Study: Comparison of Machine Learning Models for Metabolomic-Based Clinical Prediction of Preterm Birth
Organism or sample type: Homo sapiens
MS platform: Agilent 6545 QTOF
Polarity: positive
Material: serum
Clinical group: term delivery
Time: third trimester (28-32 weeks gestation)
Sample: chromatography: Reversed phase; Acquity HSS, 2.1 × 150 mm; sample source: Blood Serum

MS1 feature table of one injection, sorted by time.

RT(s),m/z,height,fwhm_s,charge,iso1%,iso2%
75,212.999,6.2e2,4,-,-,-
75,184.057,6.1e2,6,-,-,-
75,160.107,5.8e2,4,-,-,-
75,146.091,5.5e2,4,-,-,-
75,326.243,5.0e2,2,-,-,-
75,268.139,5.0e2,2,-,-,-
75,439.328,4.8e2,2,-,-,-
75,297.013,4.8e2,3,-,-,-
75,248.112,4.5e2,4,-,-,-
75,227.138,4.4e2,2,-,-,-
75,388.229,4.4e2,2,-,-,-
75,268.960,4.3e2,3,-,-,-
75,98.096,4.1e2,4,-,-,-
75,174.114,2.7e3,3,1,18,-
75,124.086,2.5e3,4,-,-,-
75,220.118,2.4e3,4,-,-,-
75,186.149,1.8e3,5,-,-,-
75,224.127,1.5e3,4,-,-,-
75,204.063,1.2e3,3,-,-,-
75,96.044,1.2e3,3,-,-,-
75,143.032,1.2e3,9,-,-,-
75,176.091,1.2e3,3,-,-,-
75,269.185,1.1e3,4,-,-,-
75,184.095,1.1e3,5,-,-,-
75,312.110,8.9e2,4,-,-,-
75,230.139,8.6e2,3,-,-,-
75,230.186,8.6e2,4,-,-,-
75,134.117,7.5e2,4,-,-,-
75,258.132,7.3e2,4,-,-,-
75,226.107,7.2e2,3,-,-,-
75,230.112,6.6e2,2,-,-,-
75,185.165,6.3e2,3,-,-,-
75,214.107,6.3e2,4,-,-,-
75,259.128,6.2e2,3,-,-,-
75,124.040,6.1e2,4,-,-,-
75,242.138,5.7e2,3,-,-,-
75,124.508,5.7e2,7,-,-,-
75,172.169,5.6e2,4,-,-,-
75,326.122,5.5e2,3,-,-,-
75,307.185,5.2e2,3,-,-,-
75,212.128,5.0e2,4,-,-,-
75,170.118,5.0e2,5,-,-,-
75,246.133,5.0e2,4,-,-,-
75,260.043,4.9e2,4,-,-,-
75,200.094,4.8e2,2,-,-,-
75,337.063,4.8e2,3,-,-,-
75,315.190,4.5e2,3,-,-,-
75,126.026,4.4e2,5,-,-,-
75,168.063,4.3e2,11,-,-,-
75,115.075,4.3e2,3,-,-,-
75,228.123,4.3e2,5,-,-,-
75,114.055,4.2e2,4,-,-,-
75,310.221,4.0e2,3,-,-,-
75,143.117,2.1e3,5,-,-,-
75,316.135,2.0e3,4,1,15,-
75,152.069,1.1e3,6,-,-,-
75,337.145,1.1e3,7,-,-,-
75,198.148,1.0e3,4,-,-,-
75,246.206,9.4e2,3,-,-,-
75,111.053,7.9e2,5,-,-,-
75,204.123,7.6e2,4,-,-,-
75,149.080,6.7e2,5,-,-,-
75,365.141,6.4e2,4,-,-,-
75,213.036,6.3e2,4,-,-,-
75,233.032,5.5e2,6,-,-,-
75,190.143,5.2e2,3,-,-,-
75,104.070,4.0e2,2,-,-,-
75,122.096,4.0e2,4,-,-,-
76,159.063,1.8e3,8,-,-,-
76,241.154,1.6e3,6,-,-,-
76,140.040,1.4e3,6,-,-,-
76,214.068,1.2e3,8,-,-,-
76,196.096,1.2e3,4,-,-,-
76,237.000,9.9e2,5,-,-,-
76,260.112,8.7e2,3,-,-,-
76,233.099,8.2e2,8,-,-,-
76,233.982,6.8e2,6,-,-,-
76,209.089,6.2e2,6,-,-,-
76,130.526,5.0e2,6,-,-,-
76,100.075,5.0e2,6,-,-,-
76,164.107,4.8e2,5,-,-,-
76,226.045,4.7e2,5,-,-,-
76,188.092,4.6e2,4,-,-,-
76,327.190,4.6e2,6,-,-,-
76,94.017,7.3e2,10,-,-,-
76,240.122,5.6e2,7,-,-,-
76,200.090,5.5e2,5,-,-,-
76,305.120,5.1e2,6,-,-,-
76,176.030,8.9e2,8,-,-,-
76,119.036,7.5e2,6,-,-,-
76,333.045,6.7e2,3,-,-,-
76,240.999,5.3e2,7,-,-,-
76,242.100,4.6e2,6,-,-,-
76,226.068,4.2e2,8,-,-,-
76,174.015,4.1e2,5,-,-,-
76,145.021,4.1e2,7,-,-,-
77,320.157,1.2e3,6,-,-,-
77,235.998,6.6e2,8,-,-,-
77,162.017,6.2e2,9,-,-,-
77,165.013,4.9e2,5,-,-,-
